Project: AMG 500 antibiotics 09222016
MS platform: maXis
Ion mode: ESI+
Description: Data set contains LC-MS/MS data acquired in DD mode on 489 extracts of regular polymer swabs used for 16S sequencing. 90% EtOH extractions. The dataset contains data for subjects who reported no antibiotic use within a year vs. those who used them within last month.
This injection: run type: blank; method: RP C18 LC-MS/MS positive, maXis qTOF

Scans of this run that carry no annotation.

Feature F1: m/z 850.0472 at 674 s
S, over 50%	808.0010
M, 10 to 50%	245.9369 675.9731 809.0134
W, up to 10%	164.9580 182.9721 228.9090 244.9217 247.9335 359.9386 523.0079 563.9683 655.9577 693.9856 695.9880 698.0275 810.0213 850.0349

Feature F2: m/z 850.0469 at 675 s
S, over 50%	807.9990
M, 10 to 50%	809.0025 850.0408
W, up to 10%	175.9854 236.9631 243.9445 245.9372 246.9216 248.9148 339.9435 359.9526 451.9514 523.9560 563.9692 655.9711 675.9755 676.9842 693.9972

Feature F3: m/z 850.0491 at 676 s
S, over 50%	807.9982
M, 10 to 50%	245.9373 809.0037 850.0567
W, up to 10%	175.9883 246.9212 248.9172 299.9305 339.9478 359.9503 431.9459 543.9689 544.9642 563.9647 655.9785 675.9764 676.9834 810.0093

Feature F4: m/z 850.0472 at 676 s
S, over 50%	807.9996
M, 10 to 50%	245.9382 675.9841 809.0040
W, up to 10%	175.9817 185.9487 225.9273 227.9277 236.9597 246.9247 319.9359 359.9469 431.9438 543.9647 563.9639 635.9761 810.0157 850.0480

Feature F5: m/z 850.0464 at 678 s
S, over 50%	808.0004
M, 10 to 50%	809.0042 850.0421
W, up to 10%	212.9157 243.9417 245.9377 246.9202 248.9188 299.9321 317.9374 319.9326 431.9478 543.9623 563.9629 635.9758 655.9754 675.9780 676.9801

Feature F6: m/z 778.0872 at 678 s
S, over 50%	693.9915
M, 10 to 50%	694.9894 736.0306
W, up to 10%	133.9838 154.9993 180.9854 234.9664 243.9406 270.9109 315.9479 347.9890 429.9547 449.9541 561.9808 693.9095 696.0009 719.8729 737.0489

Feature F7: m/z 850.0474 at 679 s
S, over 50%	808.0005
M, 10 to 50%	809.0081 850.0531
W, up to 10%	125.9908 155.9833 185.9476 232.9230 243.9471 245.9395 246.9194 254.9738 431.9464 543.9667 655.9716 675.9800 676.9958 693.9908 810.0159

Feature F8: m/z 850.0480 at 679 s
S, over 50%	808.0012
M, 10 to 50%	675.9828 808.9978
W, up to 10%	175.9902 245.9367 246.9284 248.9226 256.9681 299.9264 320.9225 431.9575 439.9927 452.9597 543.9630 563.9617 655.9824 693.9878 850.0398

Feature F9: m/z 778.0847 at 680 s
S, over 50%	693.9899
M, 10 to 50%	541.9726 694.9926 736.0393
W, up to 10%	123.1140 243.9420 246.9307 295.9382 315.9460 409.9510 429.9508 501.2874 544.2601 581.9776 615.0583 668.5019 693.5233 703.9485

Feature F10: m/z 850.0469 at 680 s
S, over 50%	808.0006
M, 10 to 50%	245.9358 809.0052
W, up to 10%	149.9457 175.9883 185.9477 212.9210 227.9283 243.9394 246.9218 247.9311 250.9133 266.9180 451.9586 543.9588 563.9764 675.9797 850.0527

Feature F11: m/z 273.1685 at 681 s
S, over 50%	273.1674
M, 10 to 50%	191.9452 261.1629 271.2166
W, up to 10%	81.0690 85.0995 125.0031 126.0147 128.9971 134.0057 135.0831 137.1608 219.0480 219.1378 254.2237 257.0535 266.8965 267.0510

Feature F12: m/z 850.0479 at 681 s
S, over 50%	808.0031
M, 10 to 50%	245.9363 675.9833 809.0002 850.0490
W, up to 10%	175.9862 212.9160 241.9454 243.9381 246.9183 248.9182 319.9333 451.9497 543.9603 563.9689 655.9671 693.9882 809.9949

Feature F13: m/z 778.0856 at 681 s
S, over 50%	693.9897
M, 10 to 50%	243.9396 429.9503 561.9722 695.0013 695.9974 736.0338 778.0951
W, up to 10%	91.0602 133.8599 180.8973 208.9647 272.9818 330.7655 449.9707 541.9637 579.9963 676.9738

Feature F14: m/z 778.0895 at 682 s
S, over 50%	693.9928
M, 10 to 50%	243.9438 449.9632 736.0419
W, up to 10%	204.9483 223.0982 240.0940 249.0125 265.0131 292.1759 369.0004 401.9619 459.1852 469.9615 494.9204 561.9631 640.3748 694.9897

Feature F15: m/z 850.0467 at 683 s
S, over 50%	807.9984
M, 10 to 50%	809.0033 850.0530
W, up to 10%	185.9501 227.9251 236.9619 245.9359 246.9210 247.9378 271.9407 299.9287 319.9334 543.9662 563.9669 655.9749 675.9836 693.9813

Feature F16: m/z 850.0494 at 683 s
S, over 50%	808.0008
M, 10 to 50%	809.0010 850.0580
W, up to 10%	154.9985 175.9910 185.9434 227.9266 245.9373 246.9239 247.9327 319.9349 339.9478 524.4749 563.9670 655.9843 675.9794 694.0003 810.0110

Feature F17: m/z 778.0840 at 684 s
S, over 50%	693.9922
M, 10 to 50%	695.0010 736.0421
W, up to 10%	167.0164 198.1374 269.9216 281.1843 317.9406 331.6908 359.0226 449.9515 541.9604 561.9677 579.9944 609.4975 683.8840 735.9698 737.0423

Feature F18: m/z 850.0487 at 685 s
S, over 50%	808.0005
M, 10 to 50%	675.9801 809.0041 850.0436
W, up to 10%	175.9930 227.9292 243.9451 245.9378 247.9342 248.9164 299.2605 299.9281 451.9603 523.9533 543.9528 563.9605 655.9835 809.9999

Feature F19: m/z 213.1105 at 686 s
S, over 50%	213.1099
M, 10 to 50%	95.0824 117.9909 135.1204 149.9391 162.0025 195.1236 200.0947 206.9771
W, up to 10%	175.9812

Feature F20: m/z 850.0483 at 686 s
S, over 50%	808.0032
M, 10 to 50%	245.9380 675.9796 809.0078 850.0410
W, up to 10%	153.9866 175.9844 182.9692 212.9182 228.9111 232.9201 233.9847 236.9616 243.9446 246.9244 247.9309 319.9288 563.9646

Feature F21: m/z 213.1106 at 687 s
S, over 50%	213.1116
M, 10 to 50%	97.9931 99.0836 100.9775 108.9099 109.0686 131.1086 143.9989 149.9393 172.9601 173.0997 185.0454 195.0594 195.1195 202.0097
W, up to 10%	129.9353

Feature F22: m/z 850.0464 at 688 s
S, over 50%	808.0002
M, 10 to 50%	245.9366 809.0031 850.0428
W, up to 10%	175.9887 183.9515 216.9580 243.9427 246.9197 247.9324 297.9382 299.9304 321.9285 339.9411 359.9438 563.9636 675.9814 810.0120

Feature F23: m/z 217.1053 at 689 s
S, over 50%	217.1070
M, 10 to 50%	93.0360 149.9652 193.0441
W, up to 10%	80.9455 113.0291 134.8822 151.9381 163.0959 175.1234 175.9669 182.1797

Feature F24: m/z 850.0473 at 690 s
S, over 50%	807.9984
M, 10 to 50%	245.9401 675.9837 809.0071 850.0526
W, up to 10%	153.9866 175.9875 227.9296 246.9223 248.9135 299.9286 317.9423 337.9434 431.9564 543.9625 693.9951 807.8923 810.0038

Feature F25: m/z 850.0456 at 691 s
S, over 50%	807.9998
M, 10 to 50%	675.9792 809.0018 850.0492
W, up to 10%	154.9985 175.9890 232.9213 243.9447 245.9364 246.9218 247.9346 299.2597 299.9350 523.4911 543.9575 563.9626 655.9864 693.9852

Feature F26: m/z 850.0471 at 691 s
S, over 50%	808.0009
M, 10 to 50%	808.9990 850.0462
W, up to 10%	175.9886 212.9120 245.9376 246.9241 299.2590 317.9409 320.9214 359.9491 523.4791 543.9564 563.9694 583.9908 675.9905 693.9925 809.9946

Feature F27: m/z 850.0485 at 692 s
S, over 50%	807.9974
M, 10 to 50%	675.9797 809.0081 850.0549
W, up to 10%	212.9184 232.9256 245.9393 254.9733 299.2568 315.9445 317.9414 330.3709 359.9508 563.9695 655.9752 693.9884 695.9863 809.9911

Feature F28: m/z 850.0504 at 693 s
S, over 50%	808.0020
M, 10 to 50%	245.9394 809.0018 850.0542
W, up to 10%	164.9596 175.9875 182.9703 185.9500 299.2610 299.9262 431.9463 451.9620 543.9636 655.9750 675.9749 676.9882 695.9841 696.9856

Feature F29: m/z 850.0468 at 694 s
S, over 50%	808.0014
M, 10 to 50%	808.9988 850.0437
W, up to 10%	133.9745 166.9541 227.9280 243.9466 245.9376 246.9203 248.9309 254.9710 276.9710 299.2639 344.9365 523.4639 675.9814 676.9865 695.9839

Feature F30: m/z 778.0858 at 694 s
S, over 50%	693.9903
M, 10 to 50%	235.9763 243.9440 561.9680 695.0002 736.0348
W, up to 10%	95.0265 109.1012 175.9848 183.8872 203.0686 203.9774 266.2908 278.9696 339.2923 519.9856 695.3746 736.0815

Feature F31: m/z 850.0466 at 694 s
S, over 50%	808.0013
M, 10 to 50%	245.9368 675.9845 808.9963 850.0512
W, up to 10%	173.9950 182.9777 230.9290 234.9653 243.9458 247.9261 299.2608 359.9456 523.4615 543.9672 563.9622 693.9965 810.0005

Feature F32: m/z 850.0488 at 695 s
S, over 50%	808.0016
M, 10 to 50%	809.0054 850.0519
W, up to 10%	175.9915 212.9151 245.9346 247.9334 299.2619 319.9347 451.9472 471.9639 523.4871 543.9637 563.9541 675.9875 676.9876 807.8981 810.0068

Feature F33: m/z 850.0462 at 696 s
S, over 50%	808.0032
M, 10 to 50%	675.9839 809.0036
W, up to 10%	175.9913 245.9376 246.9223 247.9331 299.2582 299.9281 319.9367 320.9228 359.9405 451.9540 543.9808 563.9613 655.9661 809.9897 850.0478

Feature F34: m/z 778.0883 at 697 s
S, over 50%	693.9913
M, 10 to 50%	735.9861 736.0465
W, up to 10%	99.1167 109.0253 236.7663 241.9389 246.9250 256.9648 281.9421 296.8850 319.9318 449.9636 471.0432 579.9836 694.0706 694.9886 737.0261

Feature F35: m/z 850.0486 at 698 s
S, over 50%	807.9985
M, 10 to 50%	675.9747 809.0056
W, up to 10%	175.9912 185.9480 243.9407 245.9371 246.9199 248.9167 297.9360 299.2612 319.9390 359.9464 451.9577 563.9655 655.9799 810.0010 850.0429

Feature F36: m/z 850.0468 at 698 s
S, over 50%	807.9998
M, 10 to 50%	809.0068 850.0502
W, up to 10%	173.9908 245.9409 246.9253 299.2625 299.9306 317.9427 319.9345 451.9477 523.4720 523.9590 563.9669 583.9686 655.9817 675.9685 693.9977

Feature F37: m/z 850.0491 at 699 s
S, over 50%	807.9995
M, 10 to 50%	675.9763 808.9999 850.0464
W, up to 10%	182.9725 245.9359 246.9197 247.9314 299.2535 300.2619 359.9404 471.9570 523.4680 563.9680 655.9753 693.9865 695.9987 810.0150

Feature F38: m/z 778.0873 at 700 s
S, over 50%	693.9897
M, 10 to 50%	243.9401 561.9753 695.0001 736.0457 778.0776
W, up to 10%	151.0106 153.0000 317.0403 373.0988 389.9781 427.0318 429.9519 456.2754 512.3665 541.9630 695.9972 737.0358

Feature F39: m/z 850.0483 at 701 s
S, over 50%	808.0011
M, 10 to 50%	245.9366 809.0029 850.0432
W, up to 10%	175.9889 212.9167 227.9261 246.9228 299.2603 359.9497 451.9530 523.4752 563.9685 675.9828 676.9869 693.9934 810.0029 831.4817

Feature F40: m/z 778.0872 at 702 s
S, over 50%	693.9901
M, 10 to 50%	243.9437 339.2919 694.9921 736.0353
W, up to 10%	115.9602 219.0125 245.9353 262.1356 275.9354 285.9620 286.9463 295.9307 474.4225 494.2984 725.2705 732.9656 737.0312

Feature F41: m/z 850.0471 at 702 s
S, over 50%	808.0013
M, 10 to 50%	245.9390 809.0038 850.0460
W, up to 10%	175.9895 234.9626 243.9416 246.9205 247.9298 254.9689 299.2622 299.9252 317.9335 319.9345 451.9457 563.9719 655.9887 675.9772

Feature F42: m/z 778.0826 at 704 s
S, over 50%	693.9901
M, 10 to 50%	241.9473 561.9643 694.9966 736.0373
W, up to 10%	115.9575 153.0092 184.0708 184.0895 228.9067 234.1485 244.9232 267.0042 339.2878 449.9599 579.9930 591.5823 774.6277

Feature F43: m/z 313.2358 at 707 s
S, over 50%	313.2354
M, 10 to 50%	311.2585
W, up to 10%	127.8835 132.9710 196.0048 209.1308 210.9922 213.1131 249.2346 253.2250 257.1111 274.9732 277.2232 295.2183 306.9259 311.1382

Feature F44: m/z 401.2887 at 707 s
S, over 50%	401.2888
M, 10 to 50%	108.0439 136.9285 145.0349 217.0149 224.0347 240.1093 296.2905 343.1625 355.1948 399.3028 399.4423
W, up to 10%	283.2561 357.1889 381.2583

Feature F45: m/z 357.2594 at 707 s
S, over 50%	357.2629
M, 10 to 50%	82.9467 161.0947 163.1515 226.2136 296.3336
W, up to 10%	85.1004 107.0831 112.1110 133.0405 147.0100 164.9105 185.1349 303.2725 325.3305 332.8843 333.8359 341.3573

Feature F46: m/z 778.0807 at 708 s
S, over 50%	693.9885
M, 10 to 50%	155.9854 184.0705 241.9517 244.9297 248.9142 339.2999 373.0661 429.9595 694.9974 736.0424 737.0471 778.0906
W, up to 10%	87.0414 233.9797 338.9313 357.9563 694.3275

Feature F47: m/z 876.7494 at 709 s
S, over 50%	311.2950
M, 10 to 50%	312.2977 876.7498
W, up to 10%	549.4965

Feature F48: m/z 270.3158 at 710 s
S, over 50%	270.3176
M, 10 to 50%	97.1033 113.0992
W, up to 10%	85.0622 99.0763 127.1092 134.9746 146.1248 152.9700 155.1463 171.0784 187.1206 211.1771 234.1945 235.1957 254.2076 254.2411 255.0937

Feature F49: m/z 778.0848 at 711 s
S, over 50%	693.9922
M, 10 to 50%	184.0741 243.9406 523.7964 561.9828 695.0000 736.0378 737.0427
W, up to 10%	147.9994 180.0143 285.0205 336.0157 431.1645 524.5644 541.9642 598.0052 695.9838 778.0849

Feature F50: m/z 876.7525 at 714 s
S, over 50%	311.2945
M, 10 to 50%	312.2970 876.7514
W, up to 10%	299.2574 313.3002

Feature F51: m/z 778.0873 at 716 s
S, over 50%	693.9844
M, 10 to 50%	108.0868 184.0748 234.9627 449.9525 694.9941 736.0356
W, up to 10%	104.1143 128.0669 210.9168 227.2046 317.9345 429.9471 472.0980 561.4245 561.9690 702.4725 774.6413

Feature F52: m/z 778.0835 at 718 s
S, over 50%	693.9926
M, 10 to 50%	117.0941 182.9721 184.0746 187.1567 197.1379 246.9227 265.0208 541.9564 561.9778 580.0012 694.9917 736.0394 778.0865
W, up to 10%	264.2850 368.8511 409.9468 582.0231

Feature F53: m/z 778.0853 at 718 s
S, over 50%	693.9914
M, 10 to 50%	184.0726 561.9778 694.9977 736.0396
W, up to 10%	87.0803 139.0739 204.8064 205.9928 254.1424 317.9385 348.9847 471.9719 528.5055 541.9608 562.9554 693.8403 717.7686

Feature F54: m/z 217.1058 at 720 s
S, over 50%	217.1066
M, 10 to 50%	170.1511 199.1715
W, up to 10%	192.8999

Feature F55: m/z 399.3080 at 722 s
S, over 50%	399.3073
W, up to 10%	95.0873 115.9663 116.9645 173.0293 177.0200 190.0136 196.0054 203.0848 214.2555 219.1718 230.9299 307.8920 309.8458 321.1554 351.8357 352.8451 354.2657

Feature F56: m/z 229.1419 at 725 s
S, over 50%	229.1412
M, 10 to 50%	94.0688 121.9689 179.0026 191.9490 193.1565
W, up to 10%	77.9379 93.0722 119.9751 148.9762 184.1967 186.9584

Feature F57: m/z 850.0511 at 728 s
S, over 50%	808.0014
M, 10 to 50%	809.0020 850.0448
W, up to 10%	117.0932 175.9878 227.9275 245.9350 246.9180 248.9133 299.2565 317.9389 359.9423 523.4830 563.9781 655.9750 675.9861 693.9875 810.0083

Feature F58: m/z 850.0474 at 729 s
S, over 50%	808.0002
M, 10 to 50%	809.0063 850.0515
W, up to 10%	117.0944 175.9896 182.9693 183.9592 245.9377 246.9193 256.9586 299.2572 299.9259 339.9398 359.9510 523.4739 655.9767 675.9797 810.0069

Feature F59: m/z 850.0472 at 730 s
S, over 50%	808.0004
M, 10 to 50%	245.9428 808.9941 850.0492
W, up to 10%	212.9139 225.9287 246.9210 247.9332 299.2563 300.2600 320.9283 429.9600 523.4730 523.9467 543.9589 563.9730 675.9825 693.9807

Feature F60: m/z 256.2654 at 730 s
S, over 50%	256.2658
M, 10 to 50%	102.9463 119.9601 143.9775 164.9798
W, up to 10%	81.0698 88.0728 116.1077 117.9585 133.9731 192.0000 204.8788 213.8853 221.1936 240.8936 249.0444 249.8213 250.8743

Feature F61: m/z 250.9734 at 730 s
S, over 50%	115.9608 133.9692
M, 10 to 50%	110.9111 131.0382 131.9745 132.9684 150.0488 151.9793 152.9794 156.9870 181.8841 185.9696 195.8678 198.9084 227.9554 229.9056 245.9687 247.9691

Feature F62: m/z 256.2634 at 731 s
S, over 50%	256.2659
M, 10 to 50%	135.9702 195.1850 227.8696 233.8994 249.9671
W, up to 10%	83.0855 85.0983 93.8768 117.9375 128.9608 131.0817 133.9745 157.0999 184.9944 193.0022 203.8860 219.2107

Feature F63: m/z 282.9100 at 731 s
S, over 50%	259.8927
M, 10 to 50%	99.0798 111.1182 167.1100 208.8823 224.8997 226.8975 228.1549 228.9013 231.8966 233.9011 236.8806 241.8606 241.8828 249.9142 258.8985 261.8862 281.2696

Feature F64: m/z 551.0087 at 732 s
S, over 50%	95.0124 115.9610 133.9696 151.9825 527.9842
M, 10 to 50%	130.9476 135.9700 245.9419 357.8834 377.9720 470.9817 472.4846 480.9870 526.9900 528.9925 537.0009 537.9975 545.9575

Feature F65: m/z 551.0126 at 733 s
S, over 50%	115.9632 133.9716 247.9345 527.9922
M, 10 to 50%	95.0114 135.9676 151.9849 185.9439 229.9266 233.9840 319.9334 360.8661 376.0134 471.9837 480.9879 498.4737 536.9940 537.9977

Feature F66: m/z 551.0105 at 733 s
S, over 50%	133.9697 527.9974
M, 10 to 50%	74.9366 95.0088 115.9610 139.9861 185.9527 229.9212 321.9196 438.7729 470.9881 480.9980 481.4928 482.9847 527.0004 528.4926 536.9922 537.9887

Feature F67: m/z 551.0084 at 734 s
S, over 50%	95.0082 115.9630 133.9719 526.9905 527.9986 536.9930 537.9915
M, 10 to 50%	117.9618 151.9834 248.9066 321.9410 453.9724 472.4840 480.9881 481.9799 497.4772 529.5072 537.4949

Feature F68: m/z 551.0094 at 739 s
S, over 50%	95.0086 115.9607 133.9718 527.9884 536.9949
M, 10 to 50%	90.9057 135.9727 149.9485 175.9906 229.9266 245.9425 247.9342 327.9381 376.0168 525.9881 526.4929 528.9900 539.4882

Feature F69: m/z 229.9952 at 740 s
S, over 50%	85.0661 95.0122 102.9416 116.9696 117.9978 119.9734 129.0727 131.9739 135.9750 148.0823 161.9681 170.0000 175.0257 181.9499 182.9765 188.8843 206.9881 229.9913

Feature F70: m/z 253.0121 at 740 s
S, over 50%	115.9637 133.9734 247.9703
M, 10 to 50%	99.9849 116.9640 134.9722 154.0195 211.9727 229.9984 248.0029
W, up to 10%	125.9556 131.9745 208.9306 210.8834 224.9362 229.0736 229.9571 248.9775

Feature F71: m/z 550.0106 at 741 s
S, over 50%	115.9617 133.9712 247.9329
M, 10 to 50%	95.0096 117.9602 135.9702 151.9802 175.9910 184.9530 244.9304 480.9816 526.4991 526.9903 527.5011 527.9985 528.4955 536.9990 545.9527

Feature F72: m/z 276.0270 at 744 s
S, over 50%	229.9949
M, 10 to 50%	99.9868 117.9977 206.9803
W, up to 10%	84.9622 99.9552 105.0703 136.0079 168.9245 170.9572 188.9669 193.9730 199.9655 211.9810 248.0043 252.9442 253.0116 262.9617

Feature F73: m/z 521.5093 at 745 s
S, over 50%	395.4845 451.4870 490.9193 498.4887
M, 10 to 50%	136.9190 154.9365 243.9631 247.9371 284.9356 299.3510 300.9119 442.4806 450.3557 479.9346 498.7515 507.4861 507.5205 508.4944

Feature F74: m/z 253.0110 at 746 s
S, over 50%	115.9654 229.9939
M, 10 to 50%	97.9898 99.9875 113.9593 114.9678 133.9743 134.9731 135.0146 136.0062 147.0352 168.0090 177.0221 192.8712 217.0695 229.9566 247.0831 248.0108
